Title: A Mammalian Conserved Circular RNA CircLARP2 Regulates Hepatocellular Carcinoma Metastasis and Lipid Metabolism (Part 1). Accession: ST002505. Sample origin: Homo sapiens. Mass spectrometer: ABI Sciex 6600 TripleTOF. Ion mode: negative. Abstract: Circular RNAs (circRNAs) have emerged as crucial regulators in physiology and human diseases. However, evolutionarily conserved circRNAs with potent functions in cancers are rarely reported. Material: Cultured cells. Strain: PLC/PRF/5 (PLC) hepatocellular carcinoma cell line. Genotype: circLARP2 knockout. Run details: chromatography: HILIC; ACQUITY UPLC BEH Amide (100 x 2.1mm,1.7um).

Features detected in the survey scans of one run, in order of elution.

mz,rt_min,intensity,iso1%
368.983,5.51,1.5e3,-
335.046,5.52,5.1e3,-
190.015,5.52,3.2e3,-
745.067,5.52,3.0e3,-
294.057,5.52,2.1e3,-
233.089,5.52,1.7e3,-
156.992,5.52,1.6e3,-
130.087,5.52,1.3e3,-
691.095,5.53,6.8e3,-
375.006,5.53,5.1e3,-
292.037,5.53,3.3e3,-
487.087,5.53,3.1e3,-
457.012,5.53,2.7e3,-
825.448,5.53,2.0e3,-
538.047,5.53,2.0e3,-
404.034,5.54,4.0e3,-
837.223,5.54,2.7e3,-
210.035,5.54,2.2e3,-
108.012,5.54,1.2e3,-
246.058,5.56,9.8e3,12
644.192,5.56,8.0e3,-
433.060,5.56,6.9e3,-
201.075,5.56,6.2e3,-
544.093,5.56,6.2e3,-
685.199,5.56,5.6e3,-
286.099,5.56,3.4e3,-
216.048,5.56,3.1e3,-
227.099,5.56,3.0e3,-
198.452,5.56,2.9e3,-
78.959,5.56,2.6e3,-
259.072,5.56,1.8e3,-
239.062,5.57,6.7e3,15
545.152,5.57,6.7e3,-
350.090,5.57,6.0e3,-
180.067,5.57,4.8e3,-
175.072,5.57,2.2e3,-
627.162,5.57,1.9e3,-
168.077,5.57,1.8e3,-
210.033,5.57,1.8e3,-
321.069,5.57,1.8e3,-
71.013,5.57,1.3e3,-
657.180,5.57,1.1e3,-
181.071,5.58,9.8e3,8
128.034,5.58,9.2e3,-
312.099,5.58,8.5e3,29
113.023,5.58,6.0e3,-
266.077,5.58,4.7e3,-
261.061,5.58,3.1e3,-
420.116,5.58,3.1e3,-
85.029,5.58,3.0e3,-
435.128,5.58,2.3e3,-
246.030,5.58,1.8e3,-
223.083,5.59,6.5e3,-
374.101,5.59,4.5e3,-
263.075,5.59,3.9e3,-
87.771,5.59,3.2e3,-
323.095,5.59,2.8e3,-
411.123,5.59,2.4e3,-
330.130,5.59,2.1e3,-
240.339,5.59,1.4e3,-
371.119,5.59,1.1e3,-
401.141,5.60,9.2e3,23
299.085,5.60,8.7e3,-
179.056,5.60,4.1e3,-
282.230,5.60,2.6e3,-
476.148,5.60,2.5e3,-
416.124,5.60,2.1e3,-
323.089,5.60,2.1e3,-
629.197,5.60,1.9e3,-
194.057,5.60,1.6e3,-
527.153,5.60,1.4e3,-
247.090,5.60,1.2e3,-
159.028,5.60,1.2e3,-
299.090,5.61,9.4e3,-
589.216,5.61,5.8e3,32
457.204,5.61,4.4e3,-
112.051,5.61,4.3e3,-
260.076,5.61,3.9e3,-
742.265,5.61,3.4e3,-
184.023,5.61,2.8e3,-
308.097,5.61,2.5e3,-
547.189,5.61,2.3e3,-
345.076,5.61,2.2e3,-
671.216,5.61,1.9e3,41
417.123,5.61,1.7e3,-
461.155,5.61,1.5e3,-
418.145,5.61,1.2e3,-
858.421,5.62,9.1e3,51
215.042,5.62,6.4e3,-
89.024,5.62,4.0e3,-
428.712,5.62,1.3e3,-
880.423,5.62,1.2e3,-
452.137,5.62,1.1e3,-
208.035,5.62,1.1e3,-
258.070,5.63,6.1e3,-
365.116,5.63,3.2e3,-
173.016,5.63,3.0e3,-
305.097,5.63,2.6e3,-
726.383,5.63,2.3e3,51
177.038,5.63,1.6e3,-
138.019,5.63,1.2e3,-
220.083,5.63,1.2e3,-
226.044,5.65,7.0e3,-
215.038,5.65,6.7e3,-
333.117,5.65,4.6e3,-
340.162,5.65,3.0e3,-
72.993,5.65,2.3e3,-
234.046,5.65,2.1e3,-
113.025,5.65,2.1e3,-
116.071,5.65,1.7e3,-
267.073,5.65,1.7e3,-
294.069,5.65,1.4e3,-
334.054,5.65,1.3e3,-
187.107,5.66,7.7e3,-
269.096,5.66,6.7e3,-
159.076,5.66,2.8e3,-
154.061,5.66,2.6e3,-
105.019,5.66,2.6e3,-
172.957,5.66,1.6e3,-
334.048,5.66,1.6e3,-
75.008,5.66,1.5e3,-
279.064,5.66,1.2e3,-
119.035,5.66,1.2e3,-
929.464,5.66,1.2e3,51
149.045,5.67,8.4e3,-
367.210,5.67,3.5e3,22
305.022,5.67,3.3e3,-
343.053,5.67,2.7e3,-
227.077,5.67,1.9e3,-
171.141,5.67,1.4e3,-
121.029,5.67,1.2e3,-
420.199,5.68,8.5e3,23
481.195,5.68,2.9e3,-
564.259,5.68,2.0e3,24
514.673,5.68,1.7e3,-
387.032,5.68,1.6e3,-
116.046,5.68,1.3e3,-
240.079,5.69,3.4e3,-
559.168,5.69,2.6e3,-
487.146,5.69,2.2e3,-
138.023,5.69,1.2e3,-
257.087,5.70,7.1e3,-
366.122,5.70,6.5e3,-
214.033,5.70,4.2e3,-
189.088,5.70,2.4e3,-
146.081,5.70,1.8e3,-
412.140,5.70,1.4e3,-
145.061,5.70,1.3e3,-
276.070,5.72,6.6e3,-
140.032,5.72,6.2e3,-
330.127,5.72,2.7e3,-
363.075,5.72,2.2e3,-
388.148,5.72,1.9e3,-
501.667,5.72,1.7e3,54
423.100,5.72,1.6e3,-
564.140,5.72,1.6e3,-
277.065,5.72,1.3e3,-
261.094,5.73,6.4e3,-
422.113,5.73,5.9e3,-
158.043,5.73,3.0e3,-
259.844,5.73,2.8e3,-
118.558,5.73,2.5e3,-
482.135,5.74,4.9e3,18
314.104,5.74,4.8e3,-
682.214,5.74,4.6e3,29
341.096,5.74,3.1e3,-
389.061,5.74,3.1e3,24
764.220,5.74,2.3e3,-
705.184,5.74,1.2e3,34
905.260,5.74,1.2e3,44
245.094,5.75,9.1e3,-
275.066,5.75,8.9e3,-
281.072,5.75,8.5e3,-
406.182,5.75,8.3e3,-
572.114,5.75,8.3e3,-
623.173,5.75,4.2e3,26
823.255,5.75,1.6e3,31
277.071,5.75,1.2e3,-
332.125,5.76,8.3e3,-
374.094,5.76,4.9e3,-
331.125,5.76,3.8e3,-
438.140,5.76,2.5e3,-
258.285,5.76,2.5e3,-
563.154,5.76,2.4e3,-
303.054,5.76,1.9e3,-
315.100,5.76,1.8e3,-
333.124,5.76,1.7e3,-
201.057,5.76,1.7e3,-
297.049,5.76,1.5e3,-
438.090,5.76,1.4e3,-
346.126,5.76,1.4e3,-
705.178,5.76,1.4e3,31
394.109,5.76,1.3e3,-
212.058,5.76,1.2e3,-
306.083,5.76,1.2e3,-
347.076,5.77,7.4e3,16
241.009,5.77,5.7e3,-
385.096,5.77,3.4e3,-
319.094,5.77,2.6e3,-
631.192,5.77,1.4e3,-
171.139,5.77,1.3e3,-
348.075,5.77,1.3e3,-
504.117,5.77,1.3e3,-
61.018,5.79,4.1e3,-
293.113,5.79,2.8e3,24
341.091,5.79,2.6e3,-
439.156,5.79,2.1e3,-
205.082,5.79,1.9e3,-
409.131,5.79,1.5e3,-
336.061,5.79,1.3e3,-
305.082,5.79,1.3e3,-
268.093,5.80,7.0e3,-
485.200,5.80,3.5e3,34
640.352,5.80,3.4e3,22
293.109,5.80,2.4e3,29
912.490,5.80,2.3e3,-
549.090,5.80,1.4e3,-
215.102,5.80,1.1e3,-
268.089,5.81,7.4e3,-
127.051,5.81,6.6e3,-
557.152,5.81,2.6e3,33
171.005,5.81,2.1e3,-
395.087,5.81,1.6e3,-
668.166,5.81,1.4e3,28
315.135,5.81,1.4e3,-
416.211,5.81,1.2e3,-
78.958,5.82,8.7e3,-
513.077,5.82,6.7e3,19
391.071,5.82,3.5e3,-
527.124,5.82,2.9e3,-
131.083,5.82,2.8e3,-
912.481,5.82,2.4e3,54
618.274,5.82,2.3e3,38
402.056,5.82,1.9e3,-
267.026,5.82,1.7e3,-
341.029,5.82,1.2e3,-
244.280,5.83,2.9e3,-
214.034,5.83,2.9e3,-
356.106,5.84,2.7e3,-
327.086,5.84,2.1e3,-
343.124,5.84,2.1e3,-
357.181,5.84,1.8e3,-
497.142,5.84,1.5e3,-
983.520,5.85,8.1e3,45
271.092,5.85,2.3e3,-
158.009,5.85,2.1e3,-
334.059,5.85,1.9e3,-
241.095,5.85,1.8e3,-
623.179,5.85,1.7e3,-
515.229,5.85,1.4e3,-
244.097,5.87,3.3e3,-
117.688,5.87,2.4e3,-
185.091,5.87,2.1e3,-
321.075,5.87,1.7e3,-
171.039,5.88,8.3e3,8
154.061,5.88,8.3e3,-
213.017,5.88,3.4e3,-
439.099,5.88,3.1e3,-
179.055,5.88,3.1e3,-
406.185,5.88,3.0e3,-
337.102,5.88,2.9e3,-
180.066,5.89,4.2e3,-
232.095,5.89,4.2e3,-
156.028,5.89,4.1e3,-
372.187,5.89,3.7e3,19
73.800,5.89,1.9e3,-
726.380,5.89,1.5e3,54
373.132,5.89,1.3e3,-
279.098,5.90,9.2e3,-
245.093,5.90,9.1e3,15
162.078,5.90,6.3e3,-
303.118,5.90,3.2e3,-
339.140,5.90,1.8e3,-
237.046,5.90,1.5e3,-
239.074,5.90,1.4e3,-
363.083,5.90,1.2e3,-
73.029,5.90,1.1e3,-
128.035,5.91,7.8e3,-
281.111,5.91,4.2e3,26
241.118,5.91,3.8e3,-
76.970,5.91,3.6e3,-
331.047,5.91,2.7e3,-
216.096,5.91,2.6e3,-
345.105,5.91,1.9e3,-
422.150,5.91,1.8e3,-
255.111,5.91,1.7e3,-
144.068,5.91,1.7e3,-
130.086,5.91,1.7e3,-
156.048,5.91,1.5e3,-
181.072,5.91,1.5e3,-
491.237,5.91,1.3e3,-
137.038,5.91,1.3e3,-
726.368,5.91,1.3e3,-
378.087,5.91,1.1e3,-
261.131,5.91,1.1e3,-
382.074,5.92,8.7e3,-
144.065,5.92,2.0e3,-
295.099,5.92,1.8e3,-
376.066,5.92,1.8e3,-
1178.588,5.92,1.4e3,58
384.071,5.92,1.3e3,-
94.980,5.92,1.3e3,-
138.021,5.92,1.2e3,-
460.171,5.93,7.6e3,23
447.208,5.93,7.2e3,24
341.110,5.93,4.9e3,21
255.106,5.93,1.8e3,-
358.160,5.94,3.4e3,-
1047.076,5.94,3.2e3,78
1046.815,5.94,2.5e3,110
176.009,5.94,2.3e3,-
131.046,5.94,1.5e3,-
218.118,5.94,1.4e3,-
161.057,5.94,1.4e3,-
215.113,5.96,2.7e3,-
1047.060,5.96,2.6e3,95
377.077,5.96,1.2e3,-
1046.561,5.96,1.2e3,-
220.086,5.97,1.4e3,-
242.082,5.97,1.2e3,-
787.396,5.98,7.6e3,41
336.089,5.98,2.8e3,-
757.387,5.98,1.6e3,-
823.376,5.98,1.5e3,40
220.082,5.98,1.4e3,-
248.973,5.98,1.3e3,-
445.130,5.99,5.2e3,17
102.056,5.99,4.6e3,-
131.034,5.99,3.3e3,-
336.093,5.99,3.0e3,-
221.065,5.99,1.8e3,-
309.074,5.99,1.4e3,-
456.132,5.99,1.3e3,-
171.077,6.01,2.5e3,-
200.055,6.03,5.7e3,-
333.058,6.03,3.2e3,-
327.167,6.03,1.9e3,20
227.067,6.04,1.8e3,-
171.138,6.04,1.1e3,-
164.039,6.06,5.8e3,-
465.167,6.06,1.2e3,-
548.258,6.07,6.2e3,26
305.076,6.07,3.8e3,-
331.042,6.07,2.5e3,-
249.015,6.07,1.3e3,-
145.062,6.08,7.4e3,6
121.030,6.08,1.9e3,-
265.086,6.09,5.1e3,14
286.100,6.09,3.0e3,14
127.051,6.09,1.5e3,-
230.037,6.09,1.5e3,-
544.272,6.09,1.3e3,-
191.066,6.09,1.3e3,-
265.082,6.10,4.6e3,-
332.092,6.10,1.5e3,-
175.072,6.11,4.3e3,9
418.183,6.13,6.5e3,-
302.095,6.13,1.7e3,-
460.167,6.14,3.1e3,18
983.523,6.14,1.2e3,48
446.152,6.15,4.9e3,-
333.062,6.15,3.3e3,-
377.089,6.15,2.5e3,-
203.103,6.15,2.1e3,-
189.010,6.15,1.5e3,-
645.285,6.15,1.3e3,-
487.179,6.17,6.9e3,18
506.141,6.17,6.3e3,20
445.129,6.17,4.8e3,-
479.117,6.17,3.6e3,-
299.068,6.17,3.4e3,-
447.209,6.17,3.2e3,-
404.102,6.17,2.7e3,-
228.064,6.17,2.5e3,-
343.126,6.17,1.4e3,-
481.117,6.17,1.4e3,-
547.181,6.17,1.3e3,-
488.176,6.17,1.2e3,-
379.086,6.17,1.2e3,-
343.160,6.17,1.1e3,-
797.420,6.18,9.2e3,36
548.184,6.18,5.0e3,26
443.141,6.18,3.6e3,-
562.199,6.18,2.8e3,24
473.165,6.18,1.5e3,-
575.196,6.18,1.3e3,-
188.102,6.18,1.1e3,-
269.087,6.19,1.5e3,-
272.085,6.21,6.8e3,12
322.073,6.21,1.8e3,-
258.073,6.22,8.0e3,-
201.087,6.22,5.6e3,13
331.126,6.22,4.3e3,-
450.092,6.22,3.3e3,-
388.152,6.23,8.4e3,18
499.184,6.23,5.9e3,16
318.097,6.23,4.2e3,-
226.048,6.23,3.9e3,-
442.126,6.23,3.8e3,-
398.120,6.23,3.5e3,20
